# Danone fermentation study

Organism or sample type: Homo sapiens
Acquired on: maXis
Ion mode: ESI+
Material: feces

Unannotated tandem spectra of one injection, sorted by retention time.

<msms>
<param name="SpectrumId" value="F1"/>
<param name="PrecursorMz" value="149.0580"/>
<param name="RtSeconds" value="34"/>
<x>77.0361 82.0292 86.0178 87.0419 105.0328 105.1382 106.0338 111.0859 116.0989 117.0225 122.0168 131.0308 131.0516 133.0373 135.0288 141.0876 146.0426 149.0585</x>
<intensity>1.2 1.9 1.2 1.3 13.5 1.5 1.2 1.3 1.6 1.7 1.6 1.3 3.9 2.5 1.3 1.3 1.8 100.0</intensity>
</msms>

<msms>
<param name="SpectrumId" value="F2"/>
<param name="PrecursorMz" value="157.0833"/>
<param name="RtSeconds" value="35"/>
<x>97.0267 97.0673 98.0650 102.9649 112.0632 112.0770 116.0693 116.9703 123.0396 125.0142 132.0266 138.0531 139.0262 139.0708 141.0577 141.0884 145.0385 157.0828</x>
<intensity>5.4 5.2 7.9 6.8 5.9 15.9 11.3 4.8 6.6 8.4 8.4 7.7 6.3 10.2 4.8 5.7 7.5 100.0</intensity>
</msms>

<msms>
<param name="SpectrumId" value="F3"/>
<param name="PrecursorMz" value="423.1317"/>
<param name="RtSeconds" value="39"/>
<x>123.0417 129.1042 139.0391 140.0394 161.0616 165.0545 169.0477 207.0659 226.1385 237.0634 291.0867 292.0810 292.9643 331.1230 391.1331 411.7004 415.1273 421.1135</x>
<intensity>13.2 4.9 45.4 11.9 4.6 10.2 6.2 5.6 4.9 5.5 100.0 9.3 4.4 4.6 5.0 5.0 4.9 4.4</intensity>
</msms>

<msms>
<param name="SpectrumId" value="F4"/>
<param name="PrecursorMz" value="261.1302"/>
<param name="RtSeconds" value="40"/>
<x>84.0439 86.0942 96.0395 132.1020 143.1208 168.1039 168.1398 171.1113 197.1350 203.1370 219.0365 237.0686 242.1381 243.1335 244.1415 251.0691 257.0029 261.1302</x>
<intensity>9.0 8.7 2.8 9.1 5.9 3.5 2.8 3.8 9.3 4.3 4.4 5.9 7.0 36.2 4.4 2.8 2.8 100.0</intensity>
</msms>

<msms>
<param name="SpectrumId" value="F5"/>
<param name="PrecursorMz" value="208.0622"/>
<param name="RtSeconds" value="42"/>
<x>101.0648 106.0352 125.0907 126.0480 134.0661 135.0934 144.0434 146.0569 147.0433 148.0365 161.1028 162.0543 163.0586 180.0013 188.0169 189.0327 189.9936 190.0469</x>
<intensity>4.6 2.9 3.7 3.3 4.1 4.7 3.4 3.6 3.7 4.7 3.1 100.0 9.2 4.0 3.4 3.3 3.4 23.0</intensity>
</msms>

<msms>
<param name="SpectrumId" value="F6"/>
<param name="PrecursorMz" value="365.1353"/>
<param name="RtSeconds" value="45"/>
<x>115.0729 129.0445 130.0632 168.1376 169.0113 175.0711 183.0439 197.1016 202.0883 206.0973 235.0538 279.1375 282.0291 325.0869 346.4197 349.1604 350.1324 365.1355</x>
<intensity>2.9 3.1 2.8 3.2 3.4 2.8 3.5 4.0 4.9 3.3 4.0 3.7 3.2 3.7 4.1 3.3 3.8 100.0</intensity>
</msms>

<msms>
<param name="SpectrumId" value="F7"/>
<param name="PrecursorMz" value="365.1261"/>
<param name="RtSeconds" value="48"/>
<x>133.1015 157.0842 170.0644 174.0322 188.0699 190.0462 200.1243 213.9134 219.0145 223.1532 228.0686 229.9933 230.0819 247.0970 247.1419 282.1888 306.0724 324.9846</x>
<intensity>67.8 49.2 59.3 50.8 100.0 57.6 52.5 59.3 49.2 66.1 49.2 55.9 88.1 45.8 72.9 45.8 57.6 50.8</intensity>
</msms>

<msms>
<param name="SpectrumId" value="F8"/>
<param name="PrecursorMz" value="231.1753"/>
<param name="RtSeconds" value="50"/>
<x>86.0949 87.0975 105.0331 111.0424 116.0704 118.0831 127.0419 130.1174 132.1032 157.0477 175.0595 179.0661 185.1651 204.9878 207.0439 208.0664 223.0582 227.8006</x>
<intensity>100.0 10.9 16.3 5.4 6.4 5.8 5.2 7.4 20.8 5.4 7.2 6.8 10.1 6.6 6.4 5.6 7.4 5.4</intensity>
</msms>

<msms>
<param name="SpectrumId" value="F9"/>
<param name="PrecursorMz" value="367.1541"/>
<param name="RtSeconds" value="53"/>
<x>102.0465 143.0444 149.0573 170.0591 177.0638 183.1000 183.1266 187.0988 188.0734 192.0589 196.0987 209.0749 237.0392 247.1028 318.1371 352.1586 365.1362 367.1540</x>
<intensity>4.7 7.2 6.4 7.0 5.0 50.6 7.2 5.9 5.7 5.5 6.4 12.5 5.4 8.5 5.5 5.5 100.0 20.7</intensity>
</msms>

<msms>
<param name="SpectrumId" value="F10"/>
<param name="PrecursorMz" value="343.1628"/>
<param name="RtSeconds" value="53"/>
<x>102.0560 104.0702 105.0315 106.0354 116.0677 129.0718 130.0812 163.0395 163.0756 165.0513 174.0711 181.0859 183.0992 184.1012 208.9994 231.0982 324.1054 328.1853</x>
<intensity>5.0 5.2 13.9 11.5 9.5 6.0 4.9 5.7 100.0 4.9 6.3 8.4 86.7 9.8 5.0 8.0 6.3 7.2</intensity>
</msms>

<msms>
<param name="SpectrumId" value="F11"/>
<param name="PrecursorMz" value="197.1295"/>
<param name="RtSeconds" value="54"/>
<x>114.0390 119.0184 121.0310 123.0237 123.0404 129.1009 149.0220 151.0319 151.1088 152.1345 163.0546 178.0547 179.0744 179.1200 181.0609 185.0123 190.9877 197.1268</x>
<intensity>12.0 5.5 9.8 8.5 7.1 9.8 7.1 6.8 9.0 8.5 12.0 8.2 11.5 21.9 5.7 6.0 7.4 100.0</intensity>
</msms>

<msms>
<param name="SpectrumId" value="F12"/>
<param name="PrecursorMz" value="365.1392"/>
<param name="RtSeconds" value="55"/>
<x>107.0545 130.0680 144.0788 157.0800 181.0866 183.0976 188.0667 202.0506 205.0941 206.0963 239.2421 244.0622 247.0856 258.1147 291.0980 330.6783 363.1477 365.1362</x>
<intensity>2.6 2.3 2.8 2.7 4.7 12.4 4.4 2.5 3.2 2.9 2.0 2.2 2.2 3.4 3.1 2.2 2.5 100.0</intensity>
</msms>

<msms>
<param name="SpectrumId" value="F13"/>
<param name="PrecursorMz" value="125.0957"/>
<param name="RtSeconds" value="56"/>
<x>79.0560 84.9590 95.0497 97.0628 102.9692 107.0606 107.0828 108.0870 111.0699 125.0938</x>
<intensity>11.2 37.6 8.8 8.8 22.0 11.5 26.8 8.1 6.1 100.0</intensity>
</msms>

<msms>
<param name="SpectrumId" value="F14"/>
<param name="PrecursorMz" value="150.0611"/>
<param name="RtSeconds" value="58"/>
<x>88.0123 91.0497 105.0326 105.0700 106.0355 110.0095 126.0423 134.0968 150.0616</x>
<intensity>9.2 10.5 100.0 7.4 31.9 7.0 11.8 9.6 98.7</intensity>
</msms>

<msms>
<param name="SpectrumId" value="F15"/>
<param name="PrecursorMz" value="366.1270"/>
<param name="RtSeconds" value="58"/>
<x>123.0656 129.0993 142.1113 144.0803 158.0901 165.8218 181.0895 183.0968 188.0680 205.0970 207.0729 231.1169 251.1513 253.1146 276.1162 296.9886 314.1935 349.1500</x>
<intensity>24.0 27.2 24.8 34.4 38.4 25.6 28.8 88.8 55.2 100.0 32.8 27.2 28.0 39.2 25.6 27.2 25.6 32.8</intensity>
</msms>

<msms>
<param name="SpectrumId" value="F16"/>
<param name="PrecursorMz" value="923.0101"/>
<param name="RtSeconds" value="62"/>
<x>229.9215 236.9541 247.9310 250.9130 319.9368 321.9300 451.9493 453.9625 543.9684 545.9535 565.9581 657.9680 675.9767 677.9744 678.9763 789.9905 790.9940 923.0162</x>
<intensity>9.3 7.1 17.8 8.5 7.4 17.7 6.1 7.1 7.9 11.5 20.0 6.4 6.8 42.8 7.8 62.9 9.6 100.0</intensity>
</msms>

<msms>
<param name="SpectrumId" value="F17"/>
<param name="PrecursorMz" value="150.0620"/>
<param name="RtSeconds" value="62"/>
<x>77.0324 81.0257 89.0588 91.0509 105.0335 134.0234 137.0206 141.0753 143.0193 146.0309 150.0628</x>
<intensity>29.3 17.0 19.8 22.6 86.8 31.2 25.5 26.4 21.7 24.5 100.0</intensity>
</msms>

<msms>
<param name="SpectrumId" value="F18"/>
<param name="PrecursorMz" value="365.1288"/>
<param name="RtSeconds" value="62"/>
<x>120.9911 163.0485 167.0880 181.0469 182.0407 182.1227 183.0985 184.0733 205.0972 207.0654 229.0986 230.0859 247.1042 249.0196 313.1174 327.1340 348.8004 363.1636</x>
<intensity>43.8 47.5 35.0 41.3 38.8 45.0 87.5 56.3 66.3 100.0 86.2 35.0 60.0 42.5 41.3 37.5 38.8 37.5</intensity>
</msms>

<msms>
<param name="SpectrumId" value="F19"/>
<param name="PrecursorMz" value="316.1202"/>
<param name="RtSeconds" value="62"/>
<x>83.0589 84.0790 105.0307 106.0372 116.0727 132.1011 149.0592 150.0616 151.0670 152.0405 156.0772 156.9841 157.0883 212.0811 216.9957 258.0923 311.0995 314.2062</x>
<intensity>1.5 2.9 12.3 2.3 2.8 1.6 100.0 10.7 1.8 1.4 2.2 1.8 4.2 1.4 1.4 1.8 1.7 1.5</intensity>
</msms>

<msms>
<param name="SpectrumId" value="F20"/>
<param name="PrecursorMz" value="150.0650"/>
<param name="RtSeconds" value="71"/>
<x>84.9589 105.0321 106.0372 117.0598 123.9569 128.0413 131.9315 132.9421 145.0682 150.0611</x>
<intensity>12.1 94.5 22.1 10.1 10.6 14.1 8.5 13.6 9.0 100.0</intensity>
</msms>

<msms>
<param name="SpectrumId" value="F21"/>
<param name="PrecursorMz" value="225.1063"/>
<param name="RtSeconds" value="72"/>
<x>87.0481 105.0296 116.9876 123.0758 134.0968 159.9708 166.1181 168.0744 175.0253 179.9522 184.9620 195.0452 201.0623 202.0764 204.0728 207.1089 209.1125 225.1102</x>
<intensity>4.3 5.0 6.2 4.5 3.8 4.0 5.2 4.8 4.5 4.1 5.0 5.2 7.9 5.5 6.2 6.2 4.8 100.0</intensity>
</msms>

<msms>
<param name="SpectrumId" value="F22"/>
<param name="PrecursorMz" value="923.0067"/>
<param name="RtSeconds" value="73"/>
<x>245.9332 246.9192 247.9345 250.9129 256.9702 299.9254 319.9323 321.9309 339.9398 433.9477 545.9601 565.9634 657.9662 677.9716 678.9736 789.9871 790.9922 923.0120</x>
<intensity>6.7 5.8 31.9 9.1 5.8 5.8 8.8 21.0 6.0 11.1 5.8 22.0 11.2 39.6 7.5 64.1 6.4 100.0</intensity>
</msms>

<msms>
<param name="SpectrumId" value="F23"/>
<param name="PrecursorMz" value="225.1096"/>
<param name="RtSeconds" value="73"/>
<x>105.0346 113.0633 120.0612 128.0440 135.0277 135.8794 136.0751 151.0408 154.9408 161.1127 178.0536 179.1083 182.0756 183.9574 203.0208 207.0233 214.0933 225.1072</x>
<intensity>5.1 5.9 6.2 6.4 5.7 4.9 7.4 5.5 4.7 4.7 5.9 5.3 13.0 4.5 4.9 4.7 4.7 100.0</intensity>
</msms>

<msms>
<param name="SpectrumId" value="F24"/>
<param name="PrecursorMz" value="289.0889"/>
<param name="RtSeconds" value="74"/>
<x>116.0663 123.0421 126.0512 130.0896 139.0336 151.0417 153.0931 161.0615 163.0411 174.0089 174.0536 190.1068 199.0913 211.0464 245.0346 258.0254 285.0624 289.0909</x>
<intensity>8.7 30.3 9.4 15.5 12.6 10.6 10.3 8.7 10.6 8.4 12.9 9.0 9.7 15.5 10.0 11.6 8.4 100.0</intensity>
</msms>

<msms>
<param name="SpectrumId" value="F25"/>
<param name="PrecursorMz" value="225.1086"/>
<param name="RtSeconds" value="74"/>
<x>126.0559 134.0980 136.0758 136.9341 141.9660 150.9729 159.0971 159.9691 161.1065 174.9908 182.0819 194.9731 198.0008 203.9375 206.0835 209.0246 225.1112</x>
<intensity>12.2 7.5 5.8 6.4 8.1 6.1 6.4 8.3 5.3 6.1 8.1 4.4 5.8 5.6 5.6 6.7 100.0</intensity>
</msms>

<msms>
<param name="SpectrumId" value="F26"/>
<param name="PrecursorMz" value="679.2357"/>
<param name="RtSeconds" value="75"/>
<x>129.0996 233.0565 252.9243 260.0164 277.1166 315.0731 333.1497 334.7894 337.1033 341.1768 365.0748 365.1368 366.1379 367.1419 470.4683 479.0670 492.0598 533.0743</x>
<intensity>4.0 5.3 4.5 5.5 6.0 4.3 5.2 5.5 51.0 4.8 5.2 100.0 20.2 5.2 4.7 4.7 4.8 5.5</intensity>
</msms>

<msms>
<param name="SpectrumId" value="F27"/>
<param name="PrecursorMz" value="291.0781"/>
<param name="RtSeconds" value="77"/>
<x>86.0975 97.0637 123.0418 139.0366 147.0387 163.0419 165.0524 171.0588 177.0670 180.0331 187.0597 189.0532 207.0673 236.1189 241.1261 263.7995 264.0314 289.0793</x>
<intensity>11.1 7.7 48.1 100.0 12.9 10.8 34.4 9.3 9.5 8.7 8.0 8.5 11.1 8.5 8.0 8.5 7.7 8.5</intensity>
</msms>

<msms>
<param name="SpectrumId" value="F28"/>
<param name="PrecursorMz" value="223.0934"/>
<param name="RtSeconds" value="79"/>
<x>107.0887 139.0493 139.9201 149.0112 151.0834 179.0234 181.0374 182.0756 183.0393 184.0409 190.0151 195.0379 200.9193 204.1321 210.0076 216.9727 219.0150 223.0956</x>
<intensity>5.3 5.3 4.5 5.0 5.3 5.2 5.7 3.8 5.3 4.0 3.8 4.0 6.4 4.0 5.0 6.4 4.3 100.0</intensity>
</msms>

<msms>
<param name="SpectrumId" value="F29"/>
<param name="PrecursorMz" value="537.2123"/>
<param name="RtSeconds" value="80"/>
<x>163.0746 207.0165 225.1092 229.0373 258.9557 273.0809 277.9971 291.0121 337.0002 337.1047 338.1067 351.8780 353.0363 365.1358 449.0668 466.1667 483.0997 496.9425</x>
<intensity>5.4 4.9 27.2 6.8 4.4 5.9 4.1 4.1 4.6 100.0 20.6 5.6 5.1 4.4 4.6 4.3 6.1 7.3</intensity>
</msms>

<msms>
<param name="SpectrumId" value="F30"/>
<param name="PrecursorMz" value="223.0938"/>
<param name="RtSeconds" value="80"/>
<x>82.0581 84.0754 85.0652 118.0816 118.9195 127.0415 135.0075 139.1109 178.9828 181.0552 192.9639 193.0646 205.0454 210.1396 212.0576 215.0117 218.9625 223.0931</x>
<intensity>3.7 4.3 2.9 4.5 3.2 4.4 3.3 3.3 3.5 5.9 3.5 6.3 3.9 3.3 3.1 3.5 3.5 100.0</intensity>
</msms>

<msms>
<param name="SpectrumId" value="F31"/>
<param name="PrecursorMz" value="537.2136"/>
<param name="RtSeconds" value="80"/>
<x>167.0880 189.0608 225.0804 225.1082 265.1246 290.0926 296.9986 336.9324 337.0285 337.0689 337.1057 338.0285 338.1042 339.0666 366.1375 400.0777 419.0591 535.1697</x>
<intensity>4.9 7.7 4.7 23.1 5.4 4.6 4.7 5.1 6.3 8.3 100.0 7.7 19.4 7.2 6.1 5.2 4.9 7.2</intensity>
</msms>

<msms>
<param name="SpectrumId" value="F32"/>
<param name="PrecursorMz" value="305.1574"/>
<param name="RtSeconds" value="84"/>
<x>77.0366 86.0953 132.0865 163.0134 170.0592 170.0927 178.1267 194.0518 203.0629 210.1084 227.0816 253.1488 262.1572 273.0395 286.0905 298.1532 299.8961 305.1560</x>
<intensity>4.4 5.4 5.9 3.5 3.7 3.5 7.0 5.4 5.9 7.0 3.7 6.3 4.1 3.9 5.6 4.3 4.4 100.0</intensity>
</msms>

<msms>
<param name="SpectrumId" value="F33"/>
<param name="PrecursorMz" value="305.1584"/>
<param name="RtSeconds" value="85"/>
<x>86.0953 131.0917 133.0316 142.0824 171.0141 183.1012 195.0432 199.0658 207.9883 244.0770 245.0668 249.0575 263.9009 271.0354 272.9528 276.8841 285.1345 305.1579</x>
<intensity>5.4 8.9 9.4 6.9 7.4 6.7 5.7 6.4 5.7 7.7 6.4 6.2 5.9 7.9 6.2 5.9 7.9 100.0</intensity>
</msms>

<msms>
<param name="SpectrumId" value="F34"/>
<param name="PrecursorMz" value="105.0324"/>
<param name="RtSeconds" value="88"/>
<x>77.0368 80.0253 95.0486 105.0315</x>
<intensity>33.1 7.7 28.9 100.0</intensity>
</msms>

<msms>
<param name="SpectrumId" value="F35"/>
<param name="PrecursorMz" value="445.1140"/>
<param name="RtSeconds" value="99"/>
<x>103.0399 127.0445 139.0363 146.0615 179.0376 199.9952 236.0558 237.1102 245.0733 247.1274 282.1031 291.0958 337.1096 347.1301 359.1602 395.1341 434.1981 445.1095</x>
<intensity>7.2 6.4 14.2 6.7 6.2 6.4 7.5 6.4 5.9 5.9 6.4 6.7 8.2 8.2 6.4 6.2 9.0 100.0</intensity>
</msms>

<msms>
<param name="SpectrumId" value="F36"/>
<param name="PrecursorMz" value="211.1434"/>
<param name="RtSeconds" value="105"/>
<x>91.0553 107.0408 125.9855 143.9925 149.0324 149.0601 150.0611 151.0733 159.1129 165.1235 170.9944 172.0357 178.9974 192.0958 193.1328 194.1350 195.0950 211.1406</x>
<intensity>7.6 5.6 9.8 6.7 8.7 7.6 12.3 10.1 8.1 5.0 5.6 5.9 9.0 7.0 35.3 7.6 5.9 100.0</intensity>
</msms>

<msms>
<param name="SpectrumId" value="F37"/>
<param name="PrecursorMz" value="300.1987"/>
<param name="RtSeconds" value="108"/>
<x>89.0569 116.0689 133.0857 137.0585 156.0634 157.0186 163.9649 175.1264 177.1087 185.1299 186.0785 219.0871 232.0531 237.1587 282.1088 283.1743 284.1794 300.2001</x>
<intensity>6.3 15.6 18.6 6.4 5.5 5.1 5.5 6.0 8.8 9.5 5.4 5.5 6.6 7.9 7.9 100.0 14.2 9.8</intensity>
</msms>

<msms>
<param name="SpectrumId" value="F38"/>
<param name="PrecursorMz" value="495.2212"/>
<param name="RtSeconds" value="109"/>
<x>130.0497 136.0807 156.1055 158.0974 185.0818 188.0729 195.0517 201.1223 214.0879 231.1118 232.1189 265.1208 266.1406 309.1070 337.1118 338.1083 493.1562 493.1861</x>
<intensity>9.1 4.8 4.2 27.8 6.5 4.4 4.2 4.3 5.2 100.0 6.0 35.9 6.1 6.3 8.6 6.0 6.2 4.3</intensity>
</msms>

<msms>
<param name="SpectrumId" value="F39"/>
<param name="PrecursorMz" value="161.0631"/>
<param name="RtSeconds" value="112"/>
<x>97.9906 99.0822 104.0386 105.0312 113.0359 126.0427 139.0483 141.0222 143.9991 144.0679 145.0193 146.0430 147.0468 148.0581 157.0431 159.0163 161.0657</x>
<intensity>7.6 6.0 10.8 7.0 20.3 10.8 24.1 11.7 5.1 5.7 7.0 7.0 6.7 20.3 11.4 9.2 100.0</intensity>
</msms>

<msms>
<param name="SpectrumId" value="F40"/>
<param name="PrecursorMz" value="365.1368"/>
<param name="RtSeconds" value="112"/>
<x>116.0741 152.0443 167.0717 177.1157 184.1054 185.0752 226.0745 261.1645 300.1356 301.0698 310.0784 319.1558 321.1214 321.1595 343.1993 347.1575 363.1748 365.1361</x>
<intensity>3.3 3.9 8.9 2.8 3.0 3.8 2.8 2.8 2.8 3.3 4.0 3.4 10.5 2.9 3.2 3.3 3.5 100.0</intensity>
</msms>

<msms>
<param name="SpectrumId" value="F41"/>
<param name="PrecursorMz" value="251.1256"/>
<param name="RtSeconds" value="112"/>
<x>110.0676 123.0827 143.0497 167.0666 177.0279 181.0837 189.0402 193.1219 209.0818 215.0282 220.1492 221.0211 230.0595 230.1078 231.1070 234.1822 235.1352 251.1259</x>
<intensity>5.9 7.7 7.9 5.2 6.9 7.9 7.9 5.2 7.9 5.7 7.2 8.1 6.4 6.4 7.2 5.7 7.4 100.0</intensity>
</msms>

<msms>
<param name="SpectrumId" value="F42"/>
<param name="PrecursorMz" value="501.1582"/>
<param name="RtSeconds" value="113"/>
<x>127.0519 137.0599 155.0620 167.0453 185.0797 215.1369 226.1224 253.0897 271.0922 271.1232 283.1575 303.1183 352.2748 372.9846 468.6709 473.1222 499.1788 501.1595</x>
<intensity>4.6 21.7 5.0 4.0 10.3 4.8 4.0 4.0 4.4 4.6 5.8 7.0 4.3 4.1 4.3 4.1 4.8 100.0</intensity>
</msms>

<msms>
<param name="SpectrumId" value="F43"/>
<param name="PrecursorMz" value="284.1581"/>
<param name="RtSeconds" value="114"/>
<x>89.0551 105.0316 114.0657 116.0651 123.0484 133.0877 143.1156 177.0495 183.0708 210.0850 221.1735 224.0476 249.1114 249.1637 254.0898 266.0991 276.1019 284.1599</x>
<intensity>12.1 9.3 73.9 9.6 8.2 9.6 9.3 7.5 7.9 8.6 10.5 11.2 8.9 9.3 8.6 11.0 7.7 100.0</intensity>
</msms>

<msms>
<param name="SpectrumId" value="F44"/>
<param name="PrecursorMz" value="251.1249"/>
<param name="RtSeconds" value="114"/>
<x>84.0815 105.0325 126.0229 163.0764 167.0809 175.0712 184.0839 189.1119 191.0524 191.0855 194.0920 200.1384 203.0596 216.0995 217.1012 228.0654 236.1211 251.1239</x>
<intensity>6.1 7.7 6.1 5.3 5.1 5.6 6.3 6.3 6.1 4.8 8.5 7.0 6.8 5.6 15.0 7.0 4.6 100.0</intensity>
</msms>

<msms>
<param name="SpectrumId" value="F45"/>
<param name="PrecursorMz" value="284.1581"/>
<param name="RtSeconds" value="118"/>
<x>105.0303 114.0643 114.0906 115.0676 143.1163 155.0819 193.1322 219.0620 219.1497 228.0438 243.0697 247.0176 265.1610 266.1493 267.1692 269.0899 274.0713 284.1597</x>
<intensity>5.4 69.9 6.3 16.5 7.3 4.9 8.2 8.4 6.5 4.9 5.5 6.7 6.3 5.9 11.7 5.5 4.9 100.0</intensity>
</msms>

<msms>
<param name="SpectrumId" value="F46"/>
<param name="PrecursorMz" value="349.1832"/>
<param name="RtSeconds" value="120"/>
<x>125.0588 128.0698 145.9505 153.0538 154.0671 170.0593 178.9958 185.0797 186.0818 188.0929 188.1159 241.0693 265.0962 265.1418 301.1302 327.1031 330.1169 349.1838</x>
<intensity>4.6 6.0 4.3 23.3 4.7 4.0 4.5 69.0 17.2 3.9 4.2 4.1 4.4 4.3 5.6 5.1 4.1 100.0</intensity>
</msms>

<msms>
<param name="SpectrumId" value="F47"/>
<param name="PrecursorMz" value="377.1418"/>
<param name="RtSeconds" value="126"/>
<x>149.0608 164.1055 191.1168 209.1291 221.0708 230.1126 234.1202 246.0720 255.0984 263.0588 319.1356 320.1364 321.1172 366.2141 375.1365 375.1662 375.2149 377.1425</x>
<intensity>2.1 1.4 1.4 2.1 1.7 1.6 1.5 1.5 1.9 2.3 12.4 2.2 1.8 2.1 2.2 3.9 1.6 100.0</intensity>
</msms>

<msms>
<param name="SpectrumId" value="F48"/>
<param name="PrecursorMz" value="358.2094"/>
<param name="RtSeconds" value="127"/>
<x>86.0949 87.0417 89.0574 91.0665 103.0370 105.0322 129.1016 163.0726 200.1438 235.1099 238.1485 242.0956 243.1339 251.7936 300.1216 341.1783 342.1876 356.1749</x>
<intensity>25.1 19.7 34.5 11.1 27.9 42.5 23.6 93.2 13.7 14.2 11.1 15.1 19.1 12.8 14.2 100.0 29.1 14.5</intensity>
</msms>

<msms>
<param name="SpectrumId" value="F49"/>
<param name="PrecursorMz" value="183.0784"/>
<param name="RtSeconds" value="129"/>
<x>115.9785 122.0200 127.0815 128.9725 131.9734 135.0498 136.0271 136.0725 141.9668 143.0009 143.9686 155.9018 159.9715 161.0648 166.1050 168.0526 173.0620 183.0761</x>
<intensity>8.1 6.0 5.7 5.7 10.4 6.0 7.4 5.7 10.0 8.9 6.2 7.6 11.5 9.5 6.6 5.7 6.4 100.0</intensity>
</msms>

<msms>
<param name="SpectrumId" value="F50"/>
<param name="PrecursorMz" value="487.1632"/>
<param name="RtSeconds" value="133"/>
<x>102.0607 129.0993 171.1100 209.0773 241.1430 263.0855 296.1190 301.0744 302.0781 307.1057 311.1639 343.1701 371.1498 371.2345 388.1454 423.2225 444.2279 485.2003</x>
<intensity>4.4 4.2 3.5 67.0 3.9 3.2 3.4 100.0 14.1 3.8 3.3 3.7 3.4 3.9 5.8 3.3 3.3 3.4</intensity>
</msms>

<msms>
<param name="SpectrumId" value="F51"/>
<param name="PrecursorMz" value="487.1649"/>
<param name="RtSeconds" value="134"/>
<x>85.0276 110.0438 173.0655 202.1615 205.0951 207.1120 209.0807 209.1412 210.0835 240.0926 285.2413 301.0718 302.0783 305.1055 373.1536 406.6799 466.0494 485.2141</x>
<intensity>8.4 7.2 5.3 5.0 6.1 7.2 22.7 5.1 5.8 5.0 5.3 100.0 14.0 5.6 5.4 5.9 5.1 14.3</intensity>
</msms>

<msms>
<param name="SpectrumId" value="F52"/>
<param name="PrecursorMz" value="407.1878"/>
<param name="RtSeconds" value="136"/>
<x>87.0381 120.0835 124.0379 132.1061 166.1135 177.0624 203.1198 237.1520 261.1673 268.0880 302.1485 303.1019 327.1065 339.2196 349.1872 350.1903 405.1831 407.1895</x>
<intensity>1.1 1.3 1.5 1.2 1.2 2.1 1.2 1.2 1.1 1.6 1.3 1.2 1.5 1.3 8.4 1.6 1.1 100.0</intensity>
</msms>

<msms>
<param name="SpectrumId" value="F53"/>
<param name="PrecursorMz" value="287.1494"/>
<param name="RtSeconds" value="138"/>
<x>107.0508 112.0781 128.0636 129.1010 135.0808 144.0624 145.0709 163.0782 167.0712 172.0587 195.0797 195.1005 211.0927 213.1114 214.1062 223.1525 239.1212 252.1065</x>
<intensity>15.4 12.9 11.0 12.9 18.5 13.5 11.0 48.0 100.0 96.5 15.7 40.7 11.0 99.7 18.5 11.0 13.5 10.7</intensity>
</msms>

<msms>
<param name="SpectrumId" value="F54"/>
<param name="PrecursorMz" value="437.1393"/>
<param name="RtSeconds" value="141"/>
<x>139.0381 151.0375 207.0568 259.0856 265.0923 277.0973 281.1476 291.1078 305.0989 309.1061 336.1587 370.0735 379.1330 391.1874 435.1311 435.1761 435.2155 437.1383</x>
<intensity>10.1 14.1 8.7 10.8 9.3 11.4 7.8 8.2 23.8 8.0 7.8 7.8 13.5 8.0 8.0 10.5 18.8 100.0</intensity>
</msms>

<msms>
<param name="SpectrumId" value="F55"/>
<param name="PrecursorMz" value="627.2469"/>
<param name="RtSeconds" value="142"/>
<x>95.0453 197.1319 265.1043 265.1461 283.1505 285.1075 299.1458 311.1254 319.1578 337.0999 393.2111 427.0871 438.2121 451.2159 452.2220 453.2145 624.2877 627.2488</x>
<intensity>5.2 4.2 4.2 5.6 18.5 4.2 5.9 5.4 4.2 4.8 24.1 4.0 4.1 100.0 21.7 4.8 4.1 80.0</intensity>
</msms>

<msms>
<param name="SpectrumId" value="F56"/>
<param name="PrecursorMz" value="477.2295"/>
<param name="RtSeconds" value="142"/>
<x>115.0890 131.0488 151.0868 213.0896 239.0423 249.1070 251.1242 301.1078 303.1707 344.1778 438.1927 459.2675 460.2133 461.2468 474.2556 475.1395 475.2751 477.2315</x>
<intensity>7.9 5.3 5.0 57.4 4.7 5.5 8.4 5.0 6.1 5.2 5.5 6.1 7.1 5.3 5.3 6.2 4.7 100.0</intensity>
</msms>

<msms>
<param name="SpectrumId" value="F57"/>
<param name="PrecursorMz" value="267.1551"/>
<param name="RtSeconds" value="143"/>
<x>112.9945 124.0835 145.1002 150.0899 154.0509 160.0665 167.0722 191.1111 213.1089 219.0921 221.0695 222.1134 230.1014 248.1919 249.1119 251.1267 252.1211 267.1538</x>
<intensity>9.2 13.6 9.9 9.6 14.3 9.9 12.3 21.8 12.6 10.2 11.3 10.6 11.3 10.2 22.5 18.1 11.6 100.0</intensity>
</msms>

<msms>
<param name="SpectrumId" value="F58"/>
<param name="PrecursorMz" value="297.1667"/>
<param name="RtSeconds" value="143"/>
<x>81.0320 81.0477 136.0750 165.0765 167.1383 170.0600 181.0448 183.0996 193.0600 193.1400 207.8214 233.1663 235.1808 254.0924 274.3225 277.1127 279.1767 297.1677</x>
<intensity>7.2 6.8 6.8 7.4 6.8 7.0 9.8 8.2 7.6 7.2 6.8 10.6 6.8 6.6 8.2 7.8 10.4 100.0</intensity>
</msms>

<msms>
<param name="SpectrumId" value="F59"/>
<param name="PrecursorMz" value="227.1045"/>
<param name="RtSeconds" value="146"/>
<x>121.0991 127.0423 136.0738 153.0532 161.0631 163.0245 163.1078 166.0551 171.0515 174.0697 183.0784 191.1096 205.0904 207.0530 208.0951 208.1118 209.1198 227.1042</x>
<intensity>4.1 1.9 2.9 2.7 7.2 6.1 2.2 2.1 2.1 4.2 12.6 2.4 16.5 5.3 2.2 2.1 3.8 100.0</intensity>
</msms>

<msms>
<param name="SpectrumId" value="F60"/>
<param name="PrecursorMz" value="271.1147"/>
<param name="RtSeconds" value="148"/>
<x>97.0509 110.0714 121.0594 125.0923 171.0644 175.1073 189.0846 193.0554 215.1235 217.1680 235.1759 247.0249 248.0245 249.1315 252.1199 265.0406 269.1787 271.1145</x>
<intensity>2.8 3.0 6.0 3.7 4.4 3.7 3.4 2.7 2.9 3.1 3.4 10.2 5.6 3.1 3.6 3.6 4.3 100.0</intensity>
</msms>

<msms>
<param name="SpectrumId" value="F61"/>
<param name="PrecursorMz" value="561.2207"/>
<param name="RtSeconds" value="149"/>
<x>167.0678 195.0331 213.0432 214.0403 231.0535 232.0538 235.0447 249.0636 250.0715 251.0667 337.1054 338.1162 387.1317 388.0964 388.1363 389.1370 405.1423 558.2861</x>
<intensity>1.5 6.9 18.1 1.3 30.5 2.9 1.5 28.7 1.7 1.6 1.9 1.3 100.0 1.2 17.7 4.0 4.4 1.1</intensity>
</msms>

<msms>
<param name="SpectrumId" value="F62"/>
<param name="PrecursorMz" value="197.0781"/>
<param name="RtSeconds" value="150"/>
<x>77.0396 84.0772 105.0333 119.0832 128.0434 140.0467 147.1199 151.1124 155.0439 159.0013 161.1063 178.0464 181.1273 197.0808</x>
<intensity>7.2 4.9 8.7 5.6 5.4 4.4 5.9 5.9 5.1 8.2 11.3 12.3 4.1 100.0</intensity>
</msms>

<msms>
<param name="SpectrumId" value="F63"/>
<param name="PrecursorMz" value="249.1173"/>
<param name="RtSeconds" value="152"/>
<x>117.0399 129.0673 139.0501 145.0157 159.0800 161.0616 163.0252 183.0796 189.0429 196.0800 196.9828 203.0736 204.0744 205.0909 207.0518 227.1027 233.0662 249.1172</x>
<intensity>2.9 2.0 3.8 2.7 2.0 3.9 5.3 2.8 5.4 2.0 1.9 2.2 2.3 7.8 3.2 19.0 2.8 100.0</intensity>
</msms>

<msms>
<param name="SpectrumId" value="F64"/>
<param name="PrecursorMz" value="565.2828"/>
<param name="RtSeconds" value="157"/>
<x>89.0581 99.0467 133.0844 137.0623 175.0778 183.0848 223.1520 309.1552 337.0685 337.1019 338.1081 391.1895 503.3178 533.2381 547.3296 563.1279 563.1937 565.2841</x>
<intensity>2.7 2.1 3.4 2.1 2.9 2.6 2.4 2.1 2.4 11.9 2.3 2.6 2.9 2.2 3.2 2.3 2.9 100.0</intensity>
</msms>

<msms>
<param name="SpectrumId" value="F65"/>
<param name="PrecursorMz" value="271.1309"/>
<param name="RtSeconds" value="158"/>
<x>143.0009 161.0637 163.0269 174.0727 175.1058 181.0389 183.0802 189.0423 205.0878 207.0553 218.0960 225.0603 227.1023 233.0725 249.1178 251.0777 253.1425 271.1300</x>
<intensity>1.6 5.7 2.8 3.5 1.6 1.5 3.9 4.3 1.8 7.0 1.9 1.5 5.8 1.8 14.1 7.3 1.7 100.0</intensity>
</msms>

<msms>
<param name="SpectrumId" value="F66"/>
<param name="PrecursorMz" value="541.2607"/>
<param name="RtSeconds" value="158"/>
<x>135.0560 165.0475 181.0482 207.1028 217.1181 267.1589 281.1358 283.1497 313.1600 325.0909 327.1196 337.1148 343.1126 481.2582 498.5005 539.2038 539.2682 541.2606</x>
<intensity>1.8 1.8 6.6 1.8 1.6 2.4 2.8 1.8 1.9 1.9 2.0 2.2 2.5 3.8 1.9 3.2 36.3 100.0</intensity>
</msms>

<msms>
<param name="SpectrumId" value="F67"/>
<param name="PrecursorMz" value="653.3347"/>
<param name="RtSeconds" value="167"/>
<x>111.0828 184.0964 225.1770 249.1133 249.1563 325.1085 337.1057 338.1058 339.1093 340.1805 361.2874 423.2067 488.7015 539.1939 593.4645 650.4022 651.2321 653.3374</x>
<intensity>1.0 1.1 1.1 1.1 1.0 1.4 26.4 4.7 1.3 1.1 1.0 1.3 1.0 1.2 1.1 1.2 1.4 100.0</intensity>
</msms>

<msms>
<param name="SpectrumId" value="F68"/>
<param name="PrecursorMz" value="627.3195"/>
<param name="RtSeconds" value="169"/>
<x>129.1010 236.1347 267.1514 285.1007 337.1037 345.1213 352.1816 381.1058 383.2053 481.2690 525.2910 569.3140 570.3163 571.3152 624.3790 625.2968 625.3778 627.3191</x>
<intensity>1.5 1.1 2.5 1.1 1.7 1.1 1.2 1.1 1.7 1.5 1.2 13.3 3.4 1.1 2.0 1.0 1.1 100.0</intensity>
</msms>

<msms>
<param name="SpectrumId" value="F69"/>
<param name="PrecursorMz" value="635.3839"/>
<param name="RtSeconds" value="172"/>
<x>87.0422 89.0582 131.0690 133.0844 134.0875 175.0950 177.1105 178.1139 221.1384 265.1648 283.1675 309.1899 327.2012 353.2187 397.2407 415.2537 591.3586 635.3863</x>
<intensity>7.0 48.5 5.7 58.7 4.2 6.2 35.8 3.4 13.4 8.8 2.5 9.1 5.0 6.6 5.0 4.5 4.6 100.0</intensity>
</msms>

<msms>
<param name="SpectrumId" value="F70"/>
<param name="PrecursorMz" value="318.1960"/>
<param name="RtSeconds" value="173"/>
<x>80.0535 89.0585 93.0706 99.0414 102.0680 133.0851 136.0767 141.0893 149.0587 150.0641 155.0977 167.0129 167.0355 177.1098 178.1164 188.0716 195.0941 205.0962</x>
<intensity>35.3 84.9 12.5 13.3 14.3 100.0 17.7 12.0 24.5 26.3 24.5 12.7 31.0 41.8 12.5 21.8 14.7 13.9</intensity>
</msms>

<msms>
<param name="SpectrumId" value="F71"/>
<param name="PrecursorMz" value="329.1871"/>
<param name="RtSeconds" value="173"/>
<x>88.9733 89.0577 133.0835 144.0770 149.0596 165.1316 166.0926 169.0813 185.1598 221.1488 254.1397 269.1175 295.1905 301.0193 310.2219 311.0872 327.1903 329.1914</x>
<intensity>14.4 68.2 26.6 32.7 100.0 15.6 30.0 16.5 14.1 16.8 15.6 17.1 18.7 17.4 14.1 15.6 23.9 38.5</intensity>
</msms>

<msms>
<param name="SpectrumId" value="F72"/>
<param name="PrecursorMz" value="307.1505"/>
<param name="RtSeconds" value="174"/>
<x>81.0692 97.0624 117.0903 123.0441 149.0998 176.0291 179.0561 180.0994 182.0810 213.0950 221.0689 239.1155 243.1165 278.1342 289.1494 305.1378 305.2084 307.1524</x>
<intensity>1.8 1.5 2.3 1.7 1.8 1.8 2.4 2.3 2.5 1.9 1.6 1.7 1.8 2.0 2.5 2.9 1.7 100.0</intensity>
</msms>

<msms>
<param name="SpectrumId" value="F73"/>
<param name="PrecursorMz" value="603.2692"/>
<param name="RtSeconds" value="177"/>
<x>181.0495 209.0482 227.0588 228.0620 245.0689 246.0745 263.0802 264.0827 265.0825 281.0906 415.1647 416.1678 417.1706 433.1751 434.1767</x>
<intensity>1.2 5.2 20.4 1.7 37.3 3.6 41.4 4.9 1.1 2.7 100.0 21.2 4.5 4.2 1.1</intensity>
</msms>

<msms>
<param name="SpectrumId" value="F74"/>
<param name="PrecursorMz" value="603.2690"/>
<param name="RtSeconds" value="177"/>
<x>209.0457 227.0592 228.0615 245.0697 246.0733 263.0801 264.0828 281.0892 415.0753 415.1634 416.1674 417.1699 419.1599 433.1782 434.1746</x>
<intensity>3.6 14.0 1.5 32.4 2.2 30.9 4.3 1.8 1.4 100.0 20.6 3.9 1.1 5.2 1.3</intensity>
</msms>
